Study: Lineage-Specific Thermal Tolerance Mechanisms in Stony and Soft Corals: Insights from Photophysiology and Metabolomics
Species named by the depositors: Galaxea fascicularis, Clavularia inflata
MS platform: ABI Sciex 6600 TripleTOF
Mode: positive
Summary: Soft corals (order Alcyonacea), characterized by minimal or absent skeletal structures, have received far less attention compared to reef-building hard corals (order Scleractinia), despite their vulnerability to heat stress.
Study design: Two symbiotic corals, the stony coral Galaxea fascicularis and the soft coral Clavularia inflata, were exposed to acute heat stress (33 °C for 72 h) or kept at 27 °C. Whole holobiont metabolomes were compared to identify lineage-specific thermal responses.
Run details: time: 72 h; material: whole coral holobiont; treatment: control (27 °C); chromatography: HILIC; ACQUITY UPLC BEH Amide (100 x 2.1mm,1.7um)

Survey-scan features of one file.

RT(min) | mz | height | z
5.37 | 159.067 | 1.3e6 | -
5.37 | 266.031 | 1.2e6 | -
5.38 | 132.077 | 9.4e6 | -
5.38 | 196.133 | 8.0e6 | 1
5.38 | 219.097 | 2.1e6 | -
5.38 | 209.103 | 1.1e6 | -
5.39 | 118.086 | 1.0e7 | -
5.39 | 194.118 | 8.6e6 | -
5.39 | 190.107 | 5.0e6 | -
5.39 | 274.104 | 3.3e6 | -
5.39 | 112.062 | 2.8e6 | -
5.39 | 250.054 | 2.6e6 | -
5.39 | 201.087 | 2.0e6 | -
5.39 | 298.137 | 1.8e6 | -
5.39 | 171.063 | 1.1e6 | -
5.40 | 183.062 | 4.6e6 | -
5.40 | 146.068 | 1.8e6 | -
5.40 | 276.155 | 1.6e6 | -
5.40 | 168.077 | 1.1e6 | -
5.40 | 172.087 | 1.1e6 | -
5.40 | 142.050 | 1.1e6 | -
5.41 | 214.130 | 5.8e6 | -
5.41 | 205.044 | 1.5e6 | -
5.43 | 118.086 | 9.1e6 | -
5.43 | 148.043 | 7.1e6 | -
5.43 | 201.123 | 1.3e6 | -
5.43 | 195.121 | 1.1e6 | -
5.43 | 140.093 | 1.1e6 | -
5.43 | 214.108 | 1.1e6 | -
5.44 | 126.078 | 7.4e6 | -
5.44 | 76.076 | 6.4e6 | -
5.44 | 254.161 | 5.3e6 | -
5.44 | 162.085 | 2.2e6 | -
5.44 | 182.092 | 2.1e6 | -
5.44 | 244.166 | 2.1e6 | -
5.44 | 216.123 | 1.7e6 | -
5.44 | 175.098 | 1.7e6 | -
5.44 | 99.067 | 1.4e6 | -
5.44 | 272.036 | 1.3e6 | -
5.45 | 291.130 | 6.3e6 | 1
